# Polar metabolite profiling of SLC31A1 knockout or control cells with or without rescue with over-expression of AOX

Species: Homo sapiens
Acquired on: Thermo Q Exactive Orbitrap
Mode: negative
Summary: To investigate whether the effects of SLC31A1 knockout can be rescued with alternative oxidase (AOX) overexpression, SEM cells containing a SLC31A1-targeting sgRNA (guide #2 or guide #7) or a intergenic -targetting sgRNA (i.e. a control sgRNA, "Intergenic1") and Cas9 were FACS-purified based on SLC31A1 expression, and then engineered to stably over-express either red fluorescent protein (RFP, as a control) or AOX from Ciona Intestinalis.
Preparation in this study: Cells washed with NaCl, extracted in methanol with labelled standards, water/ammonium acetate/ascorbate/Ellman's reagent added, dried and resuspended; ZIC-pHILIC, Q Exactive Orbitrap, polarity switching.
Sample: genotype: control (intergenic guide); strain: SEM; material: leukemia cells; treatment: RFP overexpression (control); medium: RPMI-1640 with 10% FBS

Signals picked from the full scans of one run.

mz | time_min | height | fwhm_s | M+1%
228.013 | 5.25 | 3.0e7 | 18 | 11
272.002 | 5.25 | 6.7e6 | 21 | -
363.997 | 5.25 | 2.5e6 | 17 | -
258.026 | 5.25 | 2.1e6 | 9 | -
352.981 | 5.25 | 2.1e6 | 13 | -
198.015 | 5.27 | 5.1e6 | 18 | -
245.015 | 5.27 | 3.1e6 | 21 | -
154.994 | 5.27 | 1.8e6 | 10 | -
258.087 | 5.27 | 1.7e6 | 6 | -
269.039 | 5.32 | 8.2e6 | 20 | -
362.994 | 5.35 | 1.4e7 | 24 | -
153.992 | 5.35 | 3.9e6 | 13 | -
276.016 | 5.35 | 2.6e6 | 17 | -
123.994 | 5.35 | 2.0e6 | 9 | -
395.172 | 5.37 | 2.2e6 | 15 | -
106.996 | 5.37 | 2.5e6 | 12 | -
94.981 | 5.40 | 2.3e6 | 27 | -
261.974 | 5.40 | 1.7e6 | 6 | -
110.991 | 5.45 | 1.3e7 | 7 | -
257.993 | 5.45 | 5.2e6 | 9 | -
80.965 | 5.47 | 3.1e6 | 21 | -
257.868 | 5.47 | 2.2e6 | 6 | -
148.994 | 5.50 | 9.4e6 | 7 | -
139.989 | 5.55 | 8.7e6 | 13 | -
129.019 | 5.57 | 4.0e6 | 18 | -
106.996 | 5.60 | 2.0e6 | 6 | -
395.000 | 5.62 | 2.6e6 | 9 | -
306.967 | 5.62 | 1.8e6 | 13 | -
129.019 | 5.67 | 6.4e6 | 6 | -
130.087 | 5.67 | 3.8e6 | 39 | -
177.041 | 5.67 | 3.4e6 | 24 | -
99.009 | 5.72 | 3.7e6 | 37 | -
191.020 | 5.72 | 2.3e6 | 37 | -
137.105 | 5.72 | 1.9e6 | 40 | -
111.009 | 5.74 | 2.8e6 | 46 | -
139.989 | 5.77 | 7.8e6 | 24 | -
257.872 | 5.77 | 2.2e6 | 10 | -
257.963 | 5.77 | 2.0e6 | 6 | -
129.019 | 5.79 | 8.1e6 | 19 | -
190.036 | 5.82 | 1.8e6 | 22 | -
394.758 | 5.84 | 1.9e6 | 10 | -
89.024 | 5.87 | 6.9e6 | 37 | -
394.993 | 5.87 | 5.1e6 | 36 | -
142.999 | 5.87 | 3.6e6 | 24 | -
112.988 | 5.89 | 2.8e6 | 22 | -
258.977 | 5.89 | 2.1e6 | 7 | -
122.991 | 5.92 | 1.6e7 | 39 | -
233.031 | 5.92 | 2.6e6 | 37 | -
258.000 | 5.94 | 2.1e6 | 10 | -
257.967 | 5.97 | 4.2e6 | 6 | -
153.993 | 5.97 | 3.1e6 | 13 | -
395.000 | 5.97 | 2.4e6 | 19 | -
142.999 | 6.14 | 2.5e6 | 64 | -
426.938 | 6.16 | 1.5e7 | 28 | 15
395.947 | 6.18 | 2.1e6 | 4 | -
110.991 | 6.19 | 5.6e6 | 10 | -
139.989 | 6.19 | 4.3e6 | 6 | -
257.993 | 6.21 | 2.3e6 | 7 | -
153.992 | 6.39 | 2.0e6 | 30 | -
394.757 | 6.41 | 1.8e6 | 21 | 20
257.967 | 6.41 | 2.8e6 | 11 | -
139.989 | 6.44 | 4.3e6 | 25 | -
87.885 | 6.49 | 4.8e6 | 24 | -
794.940 | 6.49 | 2.4e6 | 26 | 31
395.948 | 6.51 | 2.2e6 | 14 | -
110.991 | 6.51 | 6.0e6 | 15 | -
257.996 | 6.51 | 3.1e6 | 20 | -
394.993 | 6.54 | 5.6e6 | 20 | 18
257.993 | 6.54 | 2.2e6 | 6 | -
395.000 | 6.56 | 2.5e6 | 20 | -
395.179 | 6.61 | 1.7e6 | 12 | -
122.991 | 6.76 | 3.8e6 | 9 | 8
203.037 | 6.94 | 1.7e6 | 6 | -
364.992 | 6.96 | 5.4e7 | 15 | 16
586.994 | 6.96 | 2.6e6 | 9 | 26
119.035 | 6.96 | 2.0e7 | 16 | -
75.009 | 6.96 | 1.9e7 | 6 | -
128.035 | 6.96 | 1.8e7 | 15 | 6
115.004 | 6.96 | 3.3e6 | 4 | -
391.033 | 7.01 | 4.3e6 | 10 | 12
89.024 | 7.01 | 1.1e7 | 12 | -
383.048 | 7.01 | 4.9e6 | 15 | 16
333.019 | 7.01 | 2.6e6 | 13 | 16
191.020 | 7.09 | 2.3e7 | 24 | 6
129.019 | 7.09 | 1.5e7 | 28 | 6
114.056 | 7.09 | 4.2e6 | 16 | -
105.019 | 7.11 | 1.2e7 | 4 | -
274.000 | 7.15 | 3.2e6 | 13 | 13
261.062 | 7.21 | 3.7e7 | 24 | 11
171.030 | 7.21 | 8.3e6 | 25 | 8
367.007 | 7.23 | 2.9e6 | 55 | -
233.031 | 7.23 | 2.5e6 | 36 | -
394.965 | 7.28 | 2.1e8 | 3 | 17
257.982 | 7.28 | 1.0e8 | 3 | 13
306.986 | 7.28 | 4.0e7 | 3 | 12
138.986 | 7.28 | 1.3e7 | 6 | -
229.987 | 7.28 | 9.7e6 | 3 | 11
169.992 | 7.28 | 5.0e6 | 6 | -
181.992 | 7.28 | 4.6e6 | 48 | 8
152.989 | 7.28 | 4.2e6 | 6 | 8
